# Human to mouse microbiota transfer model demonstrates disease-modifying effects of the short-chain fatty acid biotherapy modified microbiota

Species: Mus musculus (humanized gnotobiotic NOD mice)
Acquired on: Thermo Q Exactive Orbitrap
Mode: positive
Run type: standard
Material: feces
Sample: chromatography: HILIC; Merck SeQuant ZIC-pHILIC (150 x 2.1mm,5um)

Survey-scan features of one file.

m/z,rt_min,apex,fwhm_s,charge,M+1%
113.335,27.46,6.8e5,23,-,-
194.155,27.46,6.6e5,23,-,-
212.129,27.46,6.3e5,22,-,-
198.186,27.46,6.0e5,25,-,-
697.541,27.48,4.1e6,54,1,33
172.170,27.48,2.3e6,19,-,-
114.091,27.48,1.8e6,27,-,-
275.176,27.48,1.1e6,22,-,-
142.123,27.48,8.0e5,19,-,-
222.113,27.48,7.7e5,35,-,-
205.087,27.48,7.1e5,6,-,-
200.075,27.48,6.4e5,15,-,-
158.154,27.50,5.1e6,20,-,-
228.196,27.50,4.4e6,26,1,12
340.303,27.50,3.0e6,26,2,44
217.108,27.50,2.3e6,44,-,-
209.165,27.50,2.1e6,22,-,-
277.230,27.50,2.0e6,16,-,-
238.181,27.50,1.7e6,23,-,-
248.165,27.50,1.0e6,20,-,-
171.150,27.50,8.8e5,25,-,-
186.186,27.50,7.4e5,20,-,-
340.089,27.50,6.7e5,13,-,-
182.118,27.50,6.7e5,20,-,-
383.218,27.51,3.1e6,34,-,-
340.226,27.51,2.9e6,21,-,-
360.181,27.51,2.8e6,18,-,-
340.204,27.51,1.4e6,9,-,-
331.756,27.51,1.2e6,15,-,-
401.247,27.51,1.1e6,23,-,-
453.259,27.51,8.8e5,13,-,-
252.159,27.51,6.7e5,24,-,-
202.217,27.51,6.7e5,14,-,-
178.058,27.51,6.6e5,10,-,-
679.512,27.53,7.4e7,63,1,43
696.539,27.53,9.8e6,60,-,-
351.251,27.53,5.1e6,63,2,43
701.494,27.53,3.6e6,35,-,-
222.149,27.53,3.3e6,22,-,-
475.326,27.53,3.1e6,18,1,32
340.327,27.53,1.7e6,5,2,43
316.189,27.53,1.7e6,21,-,-
150.113,27.53,1.2e6,37,-,-
348.257,27.53,1.2e6,21,-,-
342.266,27.53,1.1e6,38,-,-
454.849,27.53,9.2e5,14,-,-
453.448,27.53,9.2e5,13,-,-
227.212,27.53,7.3e5,24,-,-
187.145,27.53,7.3e5,28,-,-
195.123,27.53,7.1e5,40,-,-
169.098,27.53,6.4e5,33,-,-
156.113,27.53,6.2e5,17,-,-
200.201,27.54,8.3e6,16,-,-
227.678,27.54,2.7e6,68,-,-
228.232,27.54,1.5e6,19,-,-
229.182,27.54,1.3e6,22,-,-
462.851,27.54,1.0e6,10,-,-
362.242,27.54,8.0e5,17,-,-
170.118,27.54,6.5e5,12,-,-
405.199,27.56,1.3e6,16,-,-
337.198,27.56,6.2e5,29,-,-
143.040,27.56,6.2e5,30,-,-
290.187,27.56,6.1e5,21,-,-
215.176,27.57,1.2e6,20,-,-
247.181,27.57,6.6e5,28,-,-
299.259,27.60,6.0e5,26,-,-
210.186,27.62,8.1e5,22,-,-
154.123,27.62,7.3e5,23,-,-
340.189,27.63,2.6e6,7,2,42
453.237,27.63,1.2e6,8,-,-
227.138,27.63,9.7e5,7,-,-
340.818,27.63,6.9e5,5,-,-
461.857,27.63,6.6e5,6,-,-
225.197,27.66,3.4e6,17,1,13
150.092,27.66,2.9e6,111,-,-
123.056,27.66,1.3e6,33,-,-
180.102,27.66,1.2e6,25,-,-
236.074,27.66,1.1e6,18,-,-
85.064,27.68,1.1e6,49,-,-
340.094,27.71,6.5e5,15,-,-
331.254,27.74,2.5e6,69,-,-
168.102,27.76,9.6e5,104,-,-
340.329,27.77,1.9e6,4,2,42
340.681,27.77,6.0e5,5,-,-
340.718,27.79,1.0e6,12,-,-
453.451,27.79,7.8e5,16,-,-
253.047,27.79,7.1e5,13,-,-
198.005,27.83,1.3e6,15,-,-
213.178,27.83,6.8e5,53,-,-
152.071,27.83,6.7e5,6,-,-
340.294,27.85,1.7e6,36,-,-
352.253,27.85,6.3e5,30,-,-
218.154,27.88,6.4e5,19,-,-
340.705,27.89,5.8e5,6,-,-
453.430,27.93,6.4e5,33,-,-
343.308,27.94,9.8e5,6,-,-
340.192,27.96,1.7e6,11,2,44
340.339,27.96,9.5e5,11,-,-
340.217,27.97,2.7e6,63,2,34
340.316,27.97,1.5e6,11,2,43
702.496,27.97,1.1e6,45,-,-
168.946,27.97,6.7e5,46,-,-
453.397,27.99,8.8e5,40,-,-
340.204,28.05,1.6e6,8,2,39
234.918,28.05,6.7e5,38,-,-
340.837,28.06,7.6e5,6,-,-
453.258,28.06,7.1e5,28,-,-
340.805,28.10,8.7e5,6,-,-
227.199,28.11,6.1e5,10,-,-
340.718,28.17,8.7e5,7,-,-
276.728,28.19,5.6e6,79,-,-
462.355,28.20,6.1e5,18,-,-
340.805,28.22,8.4e5,13,-,-
453.239,28.22,6.9e5,23,-,-
453.451,28.28,8.0e5,12,-,-
340.831,28.28,6.7e5,20,-,-
227.199,28.30,6.1e5,20,-,-
146.981,28.36,1.5e6,43,-,-
340.178,28.37,1.0e6,12,2,40
166.050,28.37,6.4e5,88,-,-
112.087,28.39,8.2e5,69,-,-
119.082,28.59,8.5e5,7,-,-
103.087,28.59,8.2e5,6,-,-
151.033,29.27,1.6e6,23,-,-
119.082,29.76,7.9e5,4,-,-
103.087,29.76,7.6e5,6,-,-
